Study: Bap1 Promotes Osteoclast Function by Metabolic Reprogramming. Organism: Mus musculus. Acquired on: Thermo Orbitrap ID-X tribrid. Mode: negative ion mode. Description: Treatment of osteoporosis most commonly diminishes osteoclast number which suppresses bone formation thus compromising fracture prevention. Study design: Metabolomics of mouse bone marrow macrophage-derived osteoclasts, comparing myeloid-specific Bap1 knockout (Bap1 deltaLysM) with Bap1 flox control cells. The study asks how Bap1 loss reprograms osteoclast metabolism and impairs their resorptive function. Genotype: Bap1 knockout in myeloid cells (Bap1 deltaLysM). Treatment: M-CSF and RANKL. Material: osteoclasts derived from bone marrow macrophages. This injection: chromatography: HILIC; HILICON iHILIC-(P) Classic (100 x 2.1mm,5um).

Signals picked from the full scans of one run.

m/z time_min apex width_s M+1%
285.207 0.90 3.9e4 8 -
158.127 0.93 4.6e5 7 -
185.155 0.93 2.4e5 7 -
249.113 0.93 1.7e5 5 -
93.009 0.93 1.3e5 7 -
172.142 0.93 1.1e5 7 -
187.007 0.93 8.4e4 7 -
256.233 0.93 6.4e4 8 -
357.149 0.93 5.8e4 8 -
321.095 0.95 6.9e5 7 8
112.986 0.95 2.4e5 15 -
171.103 0.95 1.5e5 10 -
331.142 0.95 8.4e4 7 -
76.970 0.95 6.7e4 35 -
126.020 0.95 5.9e4 5 -
177.092 0.95 5.6e4 8 -
172.991 0.95 4.9e4 5 -
144.111 0.95 4.6e4 7 -
173.495 0.95 4.4e4 18 -
185.118 0.95 4.4e4 12 -
621.301 0.95 4.3e4 5 -
307.112 0.95 4.0e4 5 -
599.320 0.98 4.9e5 7 27
242.176 0.98 3.6e5 8 13
129.056 0.98 3.2e5 7 4
597.304 0.98 3.1e5 7 28
524.300 0.98 2.7e5 7 30
129.092 0.98 1.6e5 8 -
619.288 0.98 1.3e5 7 -
571.289 0.98 9.1e4 5 -
155.002 0.98 8.1e4 42 -
163.076 0.98 8.0e4 8 -
107.025 0.98 5.6e4 7 -
145.087 0.98 5.1e4 7 -
333.113 0.98 4.9e4 7 -
163.040 0.98 4.7e4 7 -
522.284 0.98 4.6e4 7 -
169.098 0.98 4.6e4 8 -
388.155 1.01 3.3e5 7 24
98.949 1.01 2.9e5 5 -
171.012 1.01 2.5e5 7 8
748.526 1.01 2.1e5 7 40
722.512 1.01 1.9e5 7 -
91.022 1.01 1.2e5 13 -
764.520 1.01 8.5e4 12 47
766.534 1.01 6.8e4 5 -
746.515 1.01 6.1e4 5 -
104.025 1.01 5.3e4 8 -
165.056 1.01 4.4e4 7 -
774.546 1.01 4.1e4 7 -
157.087 1.04 8.5e4 10 -
417.214 1.04 5.3e4 8 -
228.161 1.04 4.4e4 7 -
149.061 1.04 4.2e4 7 -
205.160 1.04 4.2e4 5 -
130.931 1.07 3.2e5 7 -
353.049 1.07 2.7e5 7 18
300.193 1.07 2.3e5 7 13
116.934 1.07 2.1e5 7 -
200.013 1.07 1.7e5 5 -
343.170 1.07 1.3e5 7 25
748.531 1.07 1.3e5 10 65
189.034 1.07 1.1e5 7 -
233.155 1.07 8.5e4 8 -
135.045 1.07 8.1e4 7 -
115.040 1.07 5.7e4 7 -
443.248 1.07 5.6e4 7 -
374.245 1.09 4.1e5 7 20
389.291 1.09 2.4e5 7 21
473.218 1.09 2.0e5 7 27
301.166 1.09 1.8e5 7 13
413.197 1.09 1.5e5 7 22
440.208 1.09 1.2e5 5 27
279.124 1.09 1.0e5 7 19
417.322 1.09 9.8e4 7 23
456.203 1.09 7.5e4 5 -
868.573 1.09 7.2e4 10 46
554.288 1.09 6.6e4 7 33
160.044 1.09 6.2e4 7 -
372.275 1.09 6.0e4 7 -
123.902 1.09 4.9e4 10 -
356.280 1.09 4.6e4 7 -
552.274 1.09 4.3e4 7 -
219.175 1.09 4.2e4 7 -
528.273 1.12 2.6e5 7 24
192.067 1.12 1.4e5 7 -
101.061 1.12 1.3e5 7 -
842.557 1.12 1.0e5 12 48
792.536 1.12 7.2e4 12 37
99.020 1.12 7.2e4 12 -
820.572 1.12 6.5e4 12 35
158.082 1.12 6.3e4 10 -
121.029 1.15 5.7e5 12 9
153.067 1.15 2.9e5 7 6
190.054 1.15 7.3e4 8 -
178.051 1.15 7.1e4 5 17
121.029 1.18 7.3e5 7 7
94.981 1.18 7.0e5 15 -
175.018 1.18 2.8e5 8 -
91.030 1.18 1.4e5 12 -
